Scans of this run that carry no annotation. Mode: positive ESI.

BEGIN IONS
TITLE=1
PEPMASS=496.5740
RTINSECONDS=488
98.9840 20
204.8967 4
222.1939 8
242.2896 9
267.1713 5
325.2748 4
413.7801 4
457.3592 7
493.5449 7
494.4709 9
494.5653 100
496.5715 18
END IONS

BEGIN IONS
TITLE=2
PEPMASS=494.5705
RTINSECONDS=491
97.0649 4
98.9858 5
227.2353 6
270.3180 5
382.6900 4
422.4474 6
441.1986 4
454.3657 4
457.7060 6
465.3516 4
477.0180 5
492.4543 5
494.5657 100
END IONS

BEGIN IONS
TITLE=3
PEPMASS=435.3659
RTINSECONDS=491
80.9754 10
98.9839 100
116.9933 18
162.9986 4
177.1290 7
179.0075 5
195.0009 5
196.9727 5
197.0098 5
212.9919 4
214.2533 5
243.0394 5
267.1727 4
283.2705 4
326.8633 6
393.9029 4
433.2995 9
435.3618 4
END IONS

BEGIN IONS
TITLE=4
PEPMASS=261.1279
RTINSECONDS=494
172.0832 46
174.1107 100
185.0632 54
231.0277 33
END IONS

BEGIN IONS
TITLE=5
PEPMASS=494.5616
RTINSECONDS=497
98.9840 100
151.1082 50
177.1125 40
179.1060 79
267.1723 91
269.3130 65
304.2996 29
370.0743 49
435.2591 34
445.2638 25
457.3362 51
492.3643 46
492.5569 37
492.8269 25
END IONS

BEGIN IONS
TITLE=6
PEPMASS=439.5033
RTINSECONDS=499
98.9829 62
113.0584 35
186.2216 15
261.2602 22
310.3044 15
364.8600 52
393.3176 15
399.1974 16
425.3074 20
437.2036 100
END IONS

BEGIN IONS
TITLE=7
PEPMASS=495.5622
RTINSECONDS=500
98.9805 54
120.9845 42
122.1062 35
171.0119 29
216.2505 32
224.8311 41
231.2204 59
267.1752 100
268.1819 43
284.8203 35
285.8192 32
347.1622 32
357.0411 39
383.0777 30
401.2375 54
436.3599 30
492.5459 42
493.5425 84
END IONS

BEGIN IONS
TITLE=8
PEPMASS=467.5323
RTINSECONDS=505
85.1001 4
162.9073 4
203.1041 4
214.2553 7
239.1591 3
242.2658 3
284.8228 3
322.6877 5
348.2340 3
416.0313 3
423.3175 3
440.0243 3
464.3930 3
465.1547 4
467.5383 100
END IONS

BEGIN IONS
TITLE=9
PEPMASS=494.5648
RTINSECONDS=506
85.0682 5
98.9846 16
111.1173 4
206.1046 4
233.1907 5
249.2214 4
261.1661 3
267.1709 3
376.2518 3
391.1962 3
436.2852 5
459.5015 3
488.1788 3
492.5490 9
494.5689 100
END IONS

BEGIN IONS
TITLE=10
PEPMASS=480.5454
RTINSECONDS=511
98.9845 10
173.0105 10
341.3047 14
355.2842 8
383.0428 10
419.2289 6
477.4773 5
477.5334 7
478.3101 11
478.4670 9
480.5488 100
END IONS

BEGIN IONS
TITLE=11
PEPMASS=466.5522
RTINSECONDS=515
97.1031 82
177.9725 67
205.1118 74
209.1113 62
227.0930 67
229.2097 82
242.2795 51
284.1597 56
296.1707 54
321.1019 79
377.3055 46
408.3685 87
447.2229 56
453.2594 56
464.3850 56
464.4334 87
464.4920 51
464.5293 100
END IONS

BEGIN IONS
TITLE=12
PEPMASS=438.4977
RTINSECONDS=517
87.0459 4
98.9827 23
116.9937 5
139.1479 2
189.1642 3
196.9917 3
220.8792 3
242.2867 2
267.1810 3
271.1205 4
363.8122 2
425.2681 2
438.5027 100
END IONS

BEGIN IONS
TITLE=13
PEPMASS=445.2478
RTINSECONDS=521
81.0721 28
163.1119 31
168.0766 39
207.2218 65
225.0340 41
268.9806 41
277.9129 23
299.0582 54
344.0003 37
359.0282 49
361.0173 24
399.2574 45
431.0759 55
442.9344 63
443.3232 100
END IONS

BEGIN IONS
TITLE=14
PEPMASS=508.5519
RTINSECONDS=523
84.0820 7
117.0876 8
133.0865 5
141.1703 8
175.0982 6
214.2245 6
247.1320 7
256.2582 7
256.2982 6
271.3225 9
285.3074 5
317.1180 7
441.3616 10
451.0463 6
485.9255 9
505.3287 10
506.3235 10
508.5495 100
END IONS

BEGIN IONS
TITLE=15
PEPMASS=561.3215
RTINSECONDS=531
87.0428 31
88.0485 9
90.9772 9
124.0867 16
137.1330 11
146.9180 9
282.2757 37
283.2892 13
309.3248 15
310.3114 51
311.3012 9
327.3387 15
429.2397 9
479.0984 9
515.3097 11
559.3817 75
559.5069 23
561.3279 100
END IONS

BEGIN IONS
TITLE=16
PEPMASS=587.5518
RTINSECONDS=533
103.0406 5
137.1026 6
140.0670 6
158.1262 9
170.9492 7
175.1291 13
185.0397 6
199.1289 6
199.1683 8
244.1896 6
331.9540 6
395.7308 8
465.3924 5
475.9904 10
480.7057 5
558.0124 9
586.0419 17
587.5519 100
END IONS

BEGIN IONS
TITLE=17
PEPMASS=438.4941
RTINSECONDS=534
98.9833 100
100.9876 15
159.0610 5
165.0979 11
177.1324 5
177.1696 9
190.9010 7
228.2093 5
240.8852 12
272.1067 7
379.2091 8
410.0477 7
436.3915 5
END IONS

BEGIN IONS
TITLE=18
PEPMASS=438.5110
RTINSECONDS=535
98.9846 34
116.9942 6
121.0992 2
169.1900 2
186.2231 2
240.8788 3
252.8835 2
345.1294 3
370.9730 2
377.2675 2
394.3374 3
397.1814 3
421.4184 3
436.4888 2
438.5052 100
END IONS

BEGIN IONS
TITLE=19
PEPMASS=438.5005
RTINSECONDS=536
98.9845 33
116.9916 9
133.0869 3
170.1899 3
173.0224 2
177.1644 2
212.2357 3
251.0343 2
251.1837 3
263.1230 2
271.1335 2
377.1312 2
398.2808 2
415.1622 4
436.4869 2
438.5042 100
END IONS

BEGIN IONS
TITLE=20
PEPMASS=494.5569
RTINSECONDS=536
91.0544 20
98.9852 100
127.1512 32
133.0844 26
157.1212 19
162.9059 29
174.1249 26
191.1516 20
221.1441 29
243.2894 30
256.2670 28
267.1744 25
269.2946 20
435.3712 36
457.3982 19
472.0847 29
490.5780 27
492.5512 72
END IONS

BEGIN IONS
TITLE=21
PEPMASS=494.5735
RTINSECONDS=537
85.1010 35
98.9845 100
108.0459 22
121.1070 22
135.1144 25
212.2318 28
253.9357 19
284.1515 20
284.8074 18
319.0973 20
336.9967 20
435.3508 18
436.3665 23
437.2168 18
441.1857 27
453.9586 23
465.1317 21
492.5466 40
END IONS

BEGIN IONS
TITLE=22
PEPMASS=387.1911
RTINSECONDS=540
95.0849 8
112.1208 5
131.0836 8
254.9979 12
283.1266 8
299.0721 12
329.2276 7
338.7832 10
339.3427 8
384.7466 8
385.2226 9
385.2553 18
385.3132 10
387.1958 100
END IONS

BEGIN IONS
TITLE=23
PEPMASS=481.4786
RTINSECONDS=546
87.0440 53
149.1008 38
198.1820 28
199.1697 28
213.1633 31
226.2184 100
254.2449 28
282.2795 43
283.1694 35
299.3054 28
300.3135 34
313.2833 31
341.2755 32
343.3467 31
465.3813 41
476.0015 31
479.0860 28
479.3214 41
END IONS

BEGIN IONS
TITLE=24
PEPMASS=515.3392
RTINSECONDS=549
133.1075 40
161.1375 28
180.8845 55
190.8770 31
190.9005 93
256.2637 45
288.8324 38
308.8390 40
326.2117 28
327.1953 45
344.0174 41
410.2458 31
452.4086 52
459.2795 36
476.2973 29
512.5122 100
513.3486 36
END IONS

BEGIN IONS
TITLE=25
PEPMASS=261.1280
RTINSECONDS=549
95.0638 7
133.0877 7
165.1180 7
189.0916 4
217.8820 6
243.1660 7
246.0583 5
261.1313 100
END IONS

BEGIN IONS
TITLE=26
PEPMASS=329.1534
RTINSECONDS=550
105.0714 30
123.0426 44
125.0706 30
139.0794 26
151.1460 45
162.9043 23
180.9156 23
283.2076 44
311.2635 53
327.1755 100
END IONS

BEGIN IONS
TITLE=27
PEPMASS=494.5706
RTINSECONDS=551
87.0412 2
95.0838 2
98.9853 11
137.0046 3
182.9647 2
240.2022 2
267.1660 4
268.1389 3
268.1846 2
283.2639 2
435.3574 3
455.3392 2
457.4940 2
467.3656 2
491.4257 2
492.3167 2
492.5575 3
494.5666 100
END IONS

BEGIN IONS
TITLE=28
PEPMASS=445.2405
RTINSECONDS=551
140.0636 13
163.9108 9
242.8236 6
360.0201 11
399.2389 20
400.2408 11
429.0205 6
430.0466 5
441.7395 5
443.3291 59
445.2385 100
END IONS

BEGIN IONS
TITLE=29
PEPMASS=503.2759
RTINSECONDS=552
87.0447 35
102.0536 34
183.2140 35
187.0610 23
205.1974 29
260.2137 22
280.7706 17
310.8244 28
336.9653 24
375.2653 17
457.1841 27
458.2895 47
487.3245 23
501.1254 17
501.2912 24
501.3357 100
501.5216 21
END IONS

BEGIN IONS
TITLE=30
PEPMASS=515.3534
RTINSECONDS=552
185.9470 7
190.9013 15
240.1393 8
256.2673 16
283.2688 12
290.8279 5
313.3217 10
372.9499 7
399.2028 8
408.7758 9
470.3339 7
478.9948 8
504.1477 7
508.8252 5
512.3851 7
513.3348 6
513.4960 6
515.3549 100
END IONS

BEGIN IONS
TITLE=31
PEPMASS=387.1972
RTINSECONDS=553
123.9442 8
133.0886 7
184.8964 6
186.1942 5
223.0834 6
248.2443 5
339.3386 11
341.1897 12
342.1933 6
385.2539 34
385.3054 9
385.3336 13
387.1965 100
END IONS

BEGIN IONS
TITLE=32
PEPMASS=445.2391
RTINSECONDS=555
80.9474 8
103.0339 10
109.1040 11
229.1647 10
240.0947 9
271.2407 9
279.2079 9
341.1953 11
357.3704 11
383.0037 6
399.2301 23
400.2338 14
431.2882 8
442.4270 8
442.9921 7
443.2951 33
443.3277 40
445.2417 100
END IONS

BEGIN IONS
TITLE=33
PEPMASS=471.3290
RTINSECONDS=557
121.0689 9
265.1661 7
306.8056 4
325.1676 6
363.1750 10
452.3214 6
454.3138 7
467.5300 10
468.5426 25
469.3066 5
469.4057 6
471.3256 100
END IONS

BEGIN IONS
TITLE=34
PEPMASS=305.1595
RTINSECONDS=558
133.1031 7
161.1316 9
244.1737 7
249.2580 7
274.8722 10
303.0972 9
303.1340 6
305.1557 100
END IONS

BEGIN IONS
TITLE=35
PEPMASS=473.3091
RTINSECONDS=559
75.0402 16
87.0426 9
98.9821 17
133.0851 6
135.1130 8
140.0524 9
231.1665 7
251.0416 7
398.1704 5
425.3244 6
427.1441 9
430.2923 9
431.3291 6
471.2648 8
471.3259 100
473.3134 55
END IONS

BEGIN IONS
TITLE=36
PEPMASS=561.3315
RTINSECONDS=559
81.0680 6
139.1106 6
190.9030 12
203.1438 8
272.1821 7
277.0602 8
282.2767 68
282.3158 9
299.3121 10
310.3091 86
310.7427 7
327.3407 12
513.3434 7
516.3210 9
559.1429 7
559.3835 100
559.5158 16
561.3333 71
END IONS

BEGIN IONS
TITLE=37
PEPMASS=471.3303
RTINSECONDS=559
81.0691 4
117.0893 5
147.1141 5
162.9087 6
223.1161 4
256.1632 5
333.1860 5
427.3033 5
438.9292 9
467.5486 8
468.5331 9
469.3156 12
469.3603 10
471.3259 100
END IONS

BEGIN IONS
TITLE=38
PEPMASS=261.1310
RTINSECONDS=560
79.0542 5
157.0444 6
190.0551 10
220.0550 6
228.1721 5
231.0317 7
259.1166 7
261.1297 100
END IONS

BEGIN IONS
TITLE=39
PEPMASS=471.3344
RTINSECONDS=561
80.9471 8
85.0648 5
133.0843 7
193.1599 6
208.9104 6
301.0024 5
301.0742 4
304.2314 5
318.3197 7
343.8284 5
405.0504 4
411.1477 5
454.1876 6
467.5052 4
468.5428 25
469.3141 4
469.3905 4
471.3291 100
END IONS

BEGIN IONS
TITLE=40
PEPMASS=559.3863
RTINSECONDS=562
87.0461 8
117.0965 13
123.1191 8
133.0834 10
190.9005 13
203.1297 15
234.2019 8
259.2437 7
282.2816 14
377.1740 6
515.3149 11
539.5179 6
554.6408 6
556.3694 27
556.8683 7
557.3918 15
557.8570 6
559.3792 100
END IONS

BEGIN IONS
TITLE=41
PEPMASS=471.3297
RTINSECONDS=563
77.0056 8
122.1037 8
162.9025 8
258.8871 5
305.1746 9
366.9875 7
427.2682 6
467.5450 8
468.0895 5
468.3055 7
468.5452 19
469.2495 6
471.3320 100
END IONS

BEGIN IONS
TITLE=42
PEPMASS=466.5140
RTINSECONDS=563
176.0252 46
179.1133 81
181.0441 46
190.9032 48
195.1286 100
205.2018 44
221.1202 81
239.1557 48
242.2791 46
283.1733 48
407.2476 62
419.1068 54
422.3472 44
423.3618 50
451.3825 75
463.2746 62
464.3342 50
464.5032 85
END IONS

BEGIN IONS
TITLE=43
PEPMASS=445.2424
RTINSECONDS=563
96.0914 4
190.8981 4
338.3489 5
359.0358 3
364.8267 5
395.0631 5
399.2502 5
443.2944 31
443.3358 28
445.2414 100
END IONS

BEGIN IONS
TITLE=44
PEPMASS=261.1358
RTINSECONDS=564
145.0646 76
147.0608 100
160.1129 100
220.9443 65
235.0904 68
END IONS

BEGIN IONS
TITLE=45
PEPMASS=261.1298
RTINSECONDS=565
95.0485 8
147.0866 6
175.0670 14
227.0606 7
261.1322 100
END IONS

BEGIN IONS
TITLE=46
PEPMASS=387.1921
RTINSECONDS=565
90.9776 23
123.0443 10
131.0867 11
135.0557 13
143.0882 15
224.0658 18
283.1703 22
297.1941 10
299.1807 15
311.7108 24
341.2036 29
342.1995 34
371.2218 13
385.2570 100
385.3579 21
END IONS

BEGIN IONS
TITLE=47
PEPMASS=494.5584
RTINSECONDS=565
87.0442 24
98.9842 100
105.0726 22
177.1083 20
187.0457 16
211.0984 21
262.7993 21
322.9805 17
326.8799 18
375.2038 15
429.3271 16
435.3484 15
453.7209 16
461.4536 14
475.4255 27
491.2466 22
491.4655 15
492.4576 20
END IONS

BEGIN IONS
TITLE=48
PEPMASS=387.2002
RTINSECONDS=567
139.1456 7
168.0800 6
217.0672 6
225.0417 7
241.1921 6
338.3320 14
339.3382 5
341.1540 7
341.1881 6
371.2264 4
384.2897 7
385.1208 6
385.2574 54
385.2962 32
385.3496 4
387.1971 100
END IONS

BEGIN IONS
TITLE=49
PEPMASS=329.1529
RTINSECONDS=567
135.1139 7
215.0594 6
220.1860 11
254.1516 7
262.8951 7
268.2058 6
283.1513 6
283.1859 8
285.0901 6
314.9252 5
317.7209 7
326.3830 8
327.2288 14
327.3798 7
329.1575 100
END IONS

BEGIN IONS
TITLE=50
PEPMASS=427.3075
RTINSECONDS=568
90.9811 60
165.0889 53
171.1426 36
175.1431 36
229.0045 47
260.1187 75
347.2910 35
350.1697 47
424.4555 36
424.4900 33
425.2256 53
425.2975 100
425.4834 62
END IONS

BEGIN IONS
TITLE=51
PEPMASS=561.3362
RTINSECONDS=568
87.0417 7
118.0849 9
124.0863 8
183.0716 9
190.8967 7
233.1743 8
282.0914 7
282.2778 36
299.2991 15
309.2920 8
310.3127 26
457.2778 15
516.3227 7
559.3162 8
559.3774 68
559.4515 13
559.5144 24
561.3284 100
END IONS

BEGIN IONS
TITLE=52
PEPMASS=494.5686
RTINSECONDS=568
87.0465 2
98.9857 6
133.0841 3
159.1133 2
247.2037 2
270.3034 2
307.1087 3
365.1890 2
390.9628 4
408.7801 2
435.3680 2
436.3616 2
438.1891 2
477.8070 2
491.2511 3
492.5446 4
492.7479 2
494.5657 100
END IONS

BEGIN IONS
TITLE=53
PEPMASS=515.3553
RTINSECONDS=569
83.0636 7
152.9916 8
155.1733 7
181.9409 6
190.8997 8
212.2418 7
233.1869 10
257.2519 7
270.1462 7
344.2079 6
346.1419 6
485.0419 8
497.1507 7
512.4534 8
512.5017 19
513.3726 9
513.4965 8
515.3608 100
END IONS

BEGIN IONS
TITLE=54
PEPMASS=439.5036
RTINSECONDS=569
85.0259 11
85.1001 15
98.9849 12
145.0828 19
163.1310 12
175.1480 12
190.9034 20
203.1371 12
221.1147 12
230.2510 12
269.8901 18
396.2052 13
436.4999 11
437.1906 91
439.5075 100
END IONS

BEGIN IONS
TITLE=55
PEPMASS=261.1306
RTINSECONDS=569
133.0612 9
175.0614 6
233.1813 6
261.1306 100
END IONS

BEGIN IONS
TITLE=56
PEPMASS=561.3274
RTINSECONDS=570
117.0891 7
244.0739 7
281.2979 8
282.2774 26
286.2975 8
299.2948 7
310.3126 69
317.8291 6
327.3256 5
342.1790 6
503.2802 5
515.3153 11
518.5339 8
536.5593 5
559.1207 7
559.3837 100
559.5085 30
561.3279 88
END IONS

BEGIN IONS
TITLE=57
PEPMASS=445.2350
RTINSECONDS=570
85.0638 24
107.9665 12
232.2004 15
255.2238 14
277.0974 20
277.1429 12
317.0987 16
325.2401 14
326.2277 26
359.0318 20
360.9757 19
399.2408 53
400.2320 13
424.0334 12
443.1997 21
443.2990 44
443.3352 100
END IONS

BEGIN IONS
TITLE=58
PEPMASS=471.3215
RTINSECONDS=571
192.8979 6
216.9248 4
239.1423 5
289.1207 5
404.7595 6
411.2455 8
459.7731 9
468.3588 10
468.4174 4
468.5429 19
469.2418 9
469.2769 5
469.3100 6
471.3283 100
END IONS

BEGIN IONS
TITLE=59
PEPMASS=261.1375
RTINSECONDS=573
175.0650 100
218.0368 70
END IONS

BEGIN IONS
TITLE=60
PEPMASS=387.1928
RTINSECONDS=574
96.0828 39
177.1075 42
239.2359 42
267.2659 35
275.1192 32
295.1950 61
299.0681 30
322.3173 40
339.3379 35
341.1927 67
371.2413 60
385.2755 100
END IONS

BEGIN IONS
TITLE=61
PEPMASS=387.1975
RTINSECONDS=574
107.0855 6
123.9708 4
169.1091 9
189.0509 7
238.2574 6
241.1014 5
327.3025 4
341.1896 15
385.2546 55
385.2939 16
387.1997 100
END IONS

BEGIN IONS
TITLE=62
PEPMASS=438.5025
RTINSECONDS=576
87.0450 10
98.9840 19
116.9972 2
214.2562 3
227.1996 1
243.2935 3
268.3027 3
271.3232 2
273.0346 4
332.0521 1
358.8109 2
365.1579 3
368.9903 2
377.2260 2
419.1944 3
436.2088 3
438.5033 100
END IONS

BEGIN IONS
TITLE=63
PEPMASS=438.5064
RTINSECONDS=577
87.0445 5
98.9844 24
113.1298 2
140.0673 4
199.0109 3
202.2164 2
214.2522 4
227.2035 3
260.8828 2
286.9897 2
381.1878 2
382.9736 3
436.1835 2
436.4805 2
436.9798 3
438.5029 100
END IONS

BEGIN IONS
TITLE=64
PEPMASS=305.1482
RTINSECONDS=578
113.0566 44
159.1137 29
162.0330 37
264.2285 24
303.1378 100
303.3078 63
END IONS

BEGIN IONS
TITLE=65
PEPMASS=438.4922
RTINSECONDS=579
85.1001 7
87.0480 24
98.9834 100
227.2011 21
240.2685 7
242.2917 9
261.1218 10
261.1726 11
379.2419 9
381.2168 12
436.3637 8
END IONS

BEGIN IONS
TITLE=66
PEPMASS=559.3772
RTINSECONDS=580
82.9388 7
87.0424 14
124.0913 8
157.1149 6
159.1168 8
203.1256 13
205.0464 6
219.0641 9
254.0728 6
310.3069 6
331.1367 6
353.0622 9
461.3817 7
511.4158 6
515.2977 6
538.5146 5
556.5489 6
559.3837 100
END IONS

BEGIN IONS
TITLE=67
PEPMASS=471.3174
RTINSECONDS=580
87.0445 43
133.0842 77
136.0467 45
283.1757 55
331.1731 32
357.9317 45
423.3015 50
425.3246 43
427.2633 32
429.0052 50
451.0010 41
468.3183 48
468.4245 48
468.4620 46
468.4962 32
468.5417 100
469.3217 64
469.3661 66
END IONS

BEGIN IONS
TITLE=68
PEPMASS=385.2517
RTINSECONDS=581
83.0839 16
89.0587 12
93.0561 13
94.0366 11
133.9814 15
297.3441 9
321.3126 8
338.3493 27
341.1889 8
347.2251 12
367.2717 11
369.9293 7
383.1969 9
383.2359 11
383.2791 89
383.3305 9
385.2572 100
END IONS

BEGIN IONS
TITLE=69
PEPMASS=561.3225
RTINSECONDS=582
175.1500 6
227.0788 11
282.2774 49
310.3133 34
327.3481 7
335.1447 6
348.2219 5
391.3130 6
416.2789 10
457.2741 8
515.3152 12
521.2989 5
535.5643 8
558.3591 6
559.3820 92
559.5190 44
559.6011 6
561.3240 100
END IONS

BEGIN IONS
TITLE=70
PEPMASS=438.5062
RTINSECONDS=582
85.0998 2
87.0446 5
90.9761 3
98.9855 16
160.1217 2
235.2414 3
249.0936 3
273.1096 2
286.8250 3
295.1465 3
304.7978 2
319.1905 2
339.8670 2
420.8668 2
421.3538 5
423.2390 2
436.9724 2
438.5026 100
END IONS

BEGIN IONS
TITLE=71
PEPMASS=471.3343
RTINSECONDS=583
89.0577 10
138.0659 8
152.0200 9
155.0852 10
187.0375 11
221.1137 6
241.2101 6
244.7904 9
270.0008 5
277.2610 18
424.3355 8
453.3085 12
468.2693 7
468.4847 5
468.5550 17
469.2745 11
469.3574 13
471.3282 100
END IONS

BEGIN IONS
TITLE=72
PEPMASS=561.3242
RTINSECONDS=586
83.0277 5
111.0816 5
124.0775 7
156.0664 5
195.1045 5
282.2790 7
309.3238 9
310.2613 5
310.3112 15
327.3427 5
388.2644 6
493.0035 5
515.3240 5
538.3483 6
559.3824 96
559.4825 8
559.5256 35
561.3248 100
END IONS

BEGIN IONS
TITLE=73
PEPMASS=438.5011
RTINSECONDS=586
85.1024 2
87.0430 3
98.9829 12
190.9054 2
203.1388 2
227.1998 2
271.0864 1
320.2065 1
366.9121 2
396.9986 1
398.9813 2
421.3616 1
422.3651 2
438.5044 100
END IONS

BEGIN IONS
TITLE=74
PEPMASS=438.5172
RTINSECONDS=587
87.0494 79
98.9850 100
108.9602 24
140.0710 16
155.0353 18
198.9842 18
243.1644 15
270.3090 18
271.1153 17
271.3253 16
284.1845 21
304.9339 19
379.1952 16
392.2274 15
431.0692 16
434.6805 24
436.7969 16
436.9492 20
END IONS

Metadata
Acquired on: maXis
Study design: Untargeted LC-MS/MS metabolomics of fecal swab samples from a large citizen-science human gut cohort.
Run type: blank
Dataset: AmericanGut3K dataset
Tags: Fecal
